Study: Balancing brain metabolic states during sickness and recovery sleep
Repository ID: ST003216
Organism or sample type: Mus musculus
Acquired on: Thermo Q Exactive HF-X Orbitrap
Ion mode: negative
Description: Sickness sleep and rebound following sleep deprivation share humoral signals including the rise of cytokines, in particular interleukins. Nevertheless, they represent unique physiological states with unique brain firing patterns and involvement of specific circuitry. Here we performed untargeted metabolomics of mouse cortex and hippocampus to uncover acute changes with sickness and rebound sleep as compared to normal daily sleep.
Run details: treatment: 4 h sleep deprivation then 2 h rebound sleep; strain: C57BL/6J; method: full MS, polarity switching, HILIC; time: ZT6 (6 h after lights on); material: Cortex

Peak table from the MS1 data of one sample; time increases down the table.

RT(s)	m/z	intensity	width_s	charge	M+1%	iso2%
1376	101.0243	5.5e5	64	-	-	-
1376	78.9590	3.5e5	26	-	-	-
1377	166.9936	1.1e6	5	-	-	-
1379	93.0345	3.6e6	5	-	-	-
1381	138.0196	3.5e6	6	-	-	-
1381	78.9590	3.8e5	38	-	-	-
1383	93.0345	3.9e6	18	-	-	-
1383	87.0451	3.7e6	7	-	-	-
1383	255.2329	3.0e6	23	-	-	-
1383	129.0920	2.7e6	23	-	-	-
1383	166.9936	1.1e6	10	-	-	-
1383	85.0295	8.2e5	50	-	-	-
1383	112.9855	8.1e5	13	-	-	-
1383	116.9284	6.8e5	30	-	-	-
1384	152.0352	5.2e5	158	-	-	-
1387	158.1266	4.7e5	50	-	-	-
1391	87.0451	3.6e6	11	-	-	-
1391	106.0410	3.3e6	13	-	-	-
1392	143.1076	3.7e6	21	-	-	-
1393	96.9695	1.6e6	23	-	-	-
1393	166.9936	1.2e6	18	-	-	-
1394	87.0451	3.6e6	5	-	-	-
1394	143.1075	3.3e6	11	-	-	-
1395	82.0410	3.6e5	11	-	-	-
1399	138.0196	3.8e6	17	-	-	-
1399	84.0090	1.2e6	18	-	-	-
1399	151.0399	6.9e5	45	-	-	-
1399	116.9284	6.4e5	18	-	-	-
1399	132.0566	4.5e5	15	-	-	-
1400	73.0294	2.3e6	41	-	-	-
1401	112.9855	8.9e5	34	-	-	-
1403	101.0607	4.6e6	5	-	-	-
1403	87.0451	3.7e6	14	-	-	-
1403	158.1266	4.8e5	26	-	-	-
1403	105.0556	4.6e5	31	-	-	-
1404	255.2329	2.8e6	7	-	-	-
1404	129.0920	2.6e6	7	-	-	-
1407	106.0410	3.2e6	8	-	-	-
1407	132.0566	3.7e5	8	-	-	-
1408	121.0294	4.4e6	15	-	-	-
1409	87.0451	3.7e6	15	-	-	-
1412	93.0345	4.0e6	19	-	-	-
1412	143.1076	3.5e6	9	-	-	-
1412	128.0352	2.0e6	16	-	-	-
1412	174.0407	1.9e6	30	-	-	-
1413	87.0451	3.4e6	3	-	-	-
1413	129.0920	2.7e6	10	-	-	-
1413	151.0400	6.1e5	7	-	-	-
1417	116.9284	5.7e5	6	-	-	-
1418	121.0294	4.3e6	9	-	-	-
1418	83.0251	9.0e5	16	-	-	-
1420	73.0295	2.3e6	14	-	-	-
1420	151.0400	6.4e5	5	-	-	-
1422	93.0345	4.1e6	13	-	-	-
1422	138.0196	3.6e6	8	-	-	-
1422	143.1076	3.5e6	8	-	-	-
1422	129.0920	2.7e6	7	-	-	-
1422	117.0192	3.8e5	102	-	-	-
1423	121.0294	4.5e6	9	-	-	-
1423	106.0410	3.5e6	14	-	-	-
1423	116.9284	6.3e5	14	-	-	-
1424	87.0451	3.7e6	15	-	-	-
1424	166.9936	1.2e6	23	-	-	-
1427	157.1233	4.6e6	6	-	-	-
1427	143.1076	3.5e6	6	-	-	-
1427	255.2329	2.9e6	26	-	-	-
1427	283.2642	1.9e6	8	-	-	-
1428	138.0196	3.6e6	6	-	-	-
1428	129.0920	2.6e6	6	-	-	-
1430	101.0607	4.5e6	8	-	-	-
1430	78.9590	3.3e5	31	-	-	-
1431	93.0345	3.9e6	9	-	-	-
1431	107.0362	1.9e6	5	-	-	-
1431	109.0406	1.7e6	5	1	5	-
1431	132.0566	1.2e6	5	-	-	-
1431	163.0623	8.3e5	5	-	-	-
1431	91.0301	7.7e5	6	-	-	-
1431	121.0518	7.7e5	5	-	-	-
1431	148.0516	7.3e5	5	-	-	-
1431	145.0519	7.0e5	6	-	-	-
1431	134.0359	6.1e5	5	-	-	-
1431	122.0359	6.0e5	5	-	-	-
1431	133.0519	5.8e5	5	-	-	-
1431	136.0515	5.8e5	5	-	-	-
1431	131.0362	5.1e5	6	-	-	-
1431	120.0566	5.0e5	5	-	-	-
1431	150.0671	4.7e5	5	-	-	-
1431	124.0515	4.6e5	7	-	-	-
1431	147.0675	4.2e5	5	-	-	-
1431	175.0624	4.2e5	6	-	-	-
1431	118.0410	4.2e5	5	-	-	-
1431	82.0410	4.0e5	9	-	-	-
1431	162.0672	3.7e5	6	-	-	-
1431	130.0409	3.6e5	6	-	-	-
1431	157.0520	3.5e5	7	-	-	-
1431	110.0359	3.4e5	11	-	-	-
1431	105.0457	3.2e5	5	-	-	-
1431	159.0676	3.1e5	8	-	-	-
1431	177.0781	3.1e5	6	-	-	-
1431	149.0467	3.1e5	7	-	-	-
1431	135.0675	3.0e5	7	-	-	-
1431	107.0250	2.8e5	5	-	-	-
1431	186.0785	2.8e5	7	-	-	-
1434	151.0400	7.0e5	23	-	-	-
1435	87.0451	3.8e6	14	-	-	-
1435	143.1076	3.6e6	10	-	-	-
1435	255.2329	2.9e6	13	-	-	-
1435	174.0407	1.8e6	16	-	-	-
1435	112.9855	8.3e5	6	-	-	-
1436	93.0345	4.0e6	8	-	-	-
1436	128.0352	2.0e6	16	-	-	-
1436	96.9695	1.5e6	8	-	-	-
1436	76.9700	3.4e5	167	-	-	-
1438	121.0294	4.4e6	13	-	-	-
1438	138.0196	3.7e6	9	-	-	-
1438	73.0295	2.3e6	16	-	-	-
1442	166.9936	1.2e6	8	-	-	-
1442	123.0216	4.2e5	27	-	-	-
1446	93.0345	4.1e6	9	-	-	-
1446	123.0215	4.5e5	21	-	-	-
1446	91.0300	3.6e5	5	-	-	-
1447	101.0243	5.6e5	26	-	-	-
1448	129.0920	2.7e6	9	-	-	-
1448	116.9284	6.4e5	21	-	-	-
1449	106.0410	4.3e6	9	1	5	1
1449	109.0406	1.8e6	5	1	4	-
1449	107.0362	1.8e6	5	-	-	-
1449	166.9936	1.3e6	14	-	-	-
1449	121.0518	1.1e6	5	-	-	-
1449	132.0566	9.9e5	5	-	-	-
1449	83.0251	9.2e5	14	-	-	-
1449	163.0623	8.5e5	5	-	-	-
1449	148.0516	7.5e5	5	-	-	-
1449	145.0519	7.4e5	6	-	-	-
1449	136.0515	7.4e5	5	-	-	-
1449	91.0301	6.7e5	5	-	-	-
1449	151.0399	6.4e5	10	-	-	-
1449	134.0359	6.1e5	5	-	-	-
1449	82.0410	6.0e5	5	-	-	-
1449	122.0359	5.6e5	5	-	-	-
1449	126.0308	5.3e5	334	-	-	-
1449	124.0515	5.2e5	5	-	-	-
1449	131.0362	4.7e5	7	-	-	-
1449	150.0672	4.7e5	5	-	-	-
1449	175.0624	4.7e5	6	-	-	-
1449	133.0519	4.4e5	6	-	-	-
1449	120.0566	4.4e5	8	-	-	-
1449	147.0675	4.0e5	6	-	-	-
1449	110.0359	3.9e5	7	-	-	-
1449	177.0781	3.6e5	7	-	-	-
1449	95.0250	3.6e5	5	-	-	-
1449	135.0675	3.4e5	7	-	-	-
1449	162.0672	3.3e5	8	-	-	-
1449	68.0141	3.2e5	5	-	-	-
1449	108.0203	3.1e5	6	-	-	-
1449	149.0468	3.0e5	6	-	-	-
1449	138.0672	3.0e5	5	-	-	-
1449	159.0676	3.0e5	6	-	-	-
1449	118.0410	2.9e5	7	-	-	-
1449	81.0458	2.8e5	6	-	-	-
1451	87.0451	3.7e6	15	-	-	-
1452	91.0301	5.4e5	10	-	-	-
1454	85.0295	7.8e5	25	-	-	-
1456	283.2642	2.0e6	33	-	-	-
1456	158.1266	5.1e5	38	-	-	-
1456	161.0454	3.8e5	5	-	-	-
1457	143.1076	3.7e6	21	-	-	-
1457	73.0295	2.3e6	19	-	-	-
1458	76.9700	3.5e5	18	-	-	-
1462	101.0607	4.5e6	10	-	-	-
1462	93.0346	3.8e6	6	-	-	-
1462	105.0556	4.8e5	82	-	-	-
1463	76.9700	3.4e5	15	-	-	-
1466	132.0566	4.5e5	5	-	-	-
1466	145.0519	2.9e5	5	-	-	-
1467	87.0451	3.7e6	10	-	-	-
1467	174.0407	2.0e6	85	-	-	-
1470	135.9450	7.7e5	48	-	-	-
1471	93.0345	4.1e6	18	-	-	-
1471	143.1076	3.6e6	13	-	-	-
1471	129.0920	2.7e6	6	-	-	-
1471	151.0400	6.4e5	17	-	-	-
1472	138.0196	3.6e6	17	-	-	-
1473	73.0295	2.2e6	17	-	-	-
1474	87.0451	3.7e6	10	-	-	-
1476	78.9590	3.4e5	37	-	-	-
1478	116.9284	5.6e5	22	-	-	-
1479	112.9855	8.8e5	21	-	-	-
1480	129.0920	2.7e6	9	-	-	-
1480	166.9936	1.2e6	23	-	-	-
1481	151.0399	6.6e5	5	-	-	-
1481	123.0216	4.8e5	30	-	-	-
1484	73.0295	2.4e6	15	-	-	-
1486	93.0345	4.0e6	22	-	-	-
1486	87.0451	3.8e6	29	-	-	-
1486	138.0196	3.6e6	8	-	-	-
1486	143.1076	3.6e6	18	-	-	-
1486	283.2642	2.0e6	31	-	-	-
1486	166.9936	1.3e6	8	-	-	-
1486	154.0873	4.8e5	280	-	-	-
1487	107.0362	4.4e5	11	-	-	-
1488	101.0607	4.6e6	10	-	-	-
1489	96.9696	1.7e6	48	-	-	-
1489	151.0400	6.9e5	19	-	-	-
1492	129.0920	2.7e6	16	-	-	-
1494	138.0196	3.7e6	6	-	-	-
1495	96.9695	1.5e6	7	-	-	-
1495	91.0301	6.4e5	5	-	-	-
1495	82.0410	4.4e5	5	-	-	-
1495	136.0515	4.2e5	5	-	-	-
1495	120.0566	3.7e5	5	-	-	-
1496	107.0362	1.4e6	5	-	-	-
1496	109.0406	1.1e6	6	-	-	-
1496	112.9855	8.8e5	9	-	-	-
1496	132.0566	8.8e5	5	-	-	-
1496	121.0518	6.6e5	5	-	-	-
1496	163.0623	6.6e5	5	-	-	-
1496	148.0516	4.9e5	5	-	-	-
1496	145.0519	4.6e5	3	-	-	-
1496	134.0359	4.3e5	5	-	-	-
1496	131.0362	4.0e5	5	-	-	-
1496	133.0519	3.9e5	5	-	-	-
1496	147.0676	3.6e5	3	-	-	-
1496	122.0358	3.5e5	5	-	-	-
1496	150.0672	3.4e5	5	-	-	-
1496	118.0410	3.3e5	5	-	-	-
1499	101.0243	5.9e5	23	-	-	-
1500	101.0607	4.6e6	19	-	-	-
1500	143.1076	3.7e6	18	-	-	-
1500	129.0920	2.7e6	5	-	-	-
1500	73.0295	2.3e6	10	-	-	-
1500	105.0556	4.9e5	45	-	-	-
1502	93.0345	4.1e6	13	-	-	-
1502	138.0196	3.6e6	8	-	-	-
1502	116.9284	5.2e5	15	-	-	-
1504	123.0216	4.6e5	15	-	-	-
1506	85.0295	8.3e5	72	-	-	-
1507	89.0244	1.5e6	118	-	-	-
1507	112.9855	8.5e5	8	-	-	-
1513	121.0294	4.5e6	10	-	-	-
1513	129.0920	2.7e6	13	-	-	-
1514	87.0451	3.6e6	13	-	-	-
1514	138.0196	3.5e6	11	-	-	-
1514	106.0410	2.9e6	18	-	-	-
1514	73.0295	2.3e6	8	-	-	-
1515	96.9695	1.6e6	32	-	-	-
1515	123.0215	4.5e5	9	-	-	-
1516	93.0345	4.0e6	7	-	-	-
1516	138.0196	3.5e6	7	-	-	-
1516	166.9936	1.3e6	27	-	-	-
1519	101.0607	4.6e6	16	-	-	-
1519	129.0920	2.6e6	11	-	-	-
1520	166.9936	1.3e6	14	-	-	-
1524	107.0362	9.1e5	5	-	-	-
1524	91.0300	8.4e5	6	-	-	-
1524	132.0566	8.1e5	5	-	-	-
1524	120.0566	5.5e5	5	-	-	-
1524	145.0519	5.2e5	9	-	-	-
1524	136.0515	5.0e5	6	-	-	-
1524	148.0516	4.6e5	5	-	-	-
1524	133.0519	4.4e5	5	-	-	-
1524	121.0518	4.2e5	5	-	-	-
1524	130.0409	4.2e5	5	-	-	-
1524	107.0443	3.7e5	5	-	-	-
1524	150.0671	3.7e5	6	-	-	-
1524	105.0457	3.6e5	6	-	-	-
1524	134.0359	3.2e5	9	-	-	-
1524	147.0675	2.9e5	3	-	-	-
1524	122.0358	2.8e5	5	-	-	-
1528	151.0400	7.0e5	29	-	-	-
1529	107.0362	6.9e5	5	-	-	-
1529	120.0566	4.0e5	5	-	-	-
1529	130.0409	3.2e5	5	-	-	-
1529	105.0457	3.1e5	5	-	-	-
1529	107.0443	2.8e5	5	-	-	-
1530	93.0345	4.1e6	14	-	-	-
1530	87.0451	3.8e6	7	-	-	-
1530	129.0920	2.8e6	14	-	-	-
1530	168.0500	3.9e5	168	-	-	-
1531	112.9855	9.2e5	35	-	-	-
1534	121.0294	4.5e6	8	-	-	-
1534	166.9936	1.3e6	6	-	-	-
1534	132.0566	5.9e5	5	-	-	-
1534	91.0300	4.6e5	6	-	-	-
1534	148.0515	3.2e5	5	-	-	-
1534	133.0519	3.0e5	5	-	-	-
1538	121.0294	4.4e6	8	-	-	-
1538	87.0451	3.5e6	9	-	-	-
1539	126.0308	4.4e5	14	-	-	-
1544	143.1076	3.5e6	8	-	-	-
1545	121.0294	4.5e6	11	-	-	-
1545	87.0451	3.9e6	5	-	-	-
1545	129.0920	2.8e6	7	-	-	-
1545	73.0295	2.3e6	7	-	-	-
1545	151.0400	6.8e5	22	-	-	-
1547	109.0406	1.2e6	7	-	-	-
1547	107.0362	1.2e6	6	-	-	-
1547	121.0518	6.8e5	6	-	-	-
1547	136.0515	5.9e5	6	-	-	-
1547	148.0516	5.0e5	6	-	-	-
1547	124.0515	5.0e5	7	-	-	-
1547	163.0622	5.0e5	7	-	-	-
1547	122.0359	5.0e5	6	-	-	-
1547	82.0410	4.7e5	7	-	-	-
1547	134.0359	4.3e5	6	-	-	-
1547	145.0519	3.8e5	6	-	-	-
1547	131.0362	3.2e5	6	-	-	-
1547	150.0671	3.0e5	6	-	-	-
1547	175.0625	2.9e5	7	-	-	-
1548	132.0566	6.7e5	6	-	-	-
1548	147.0676	3.0e5	6	-	-	-
1548	133.0519	2.9e5	7	-	-	-
1552	112.9855	8.8e5	9	-	-	-
1552	123.0215	4.4e5	7	-	-	-
1554	73.0295	2.3e6	9	-	-	-
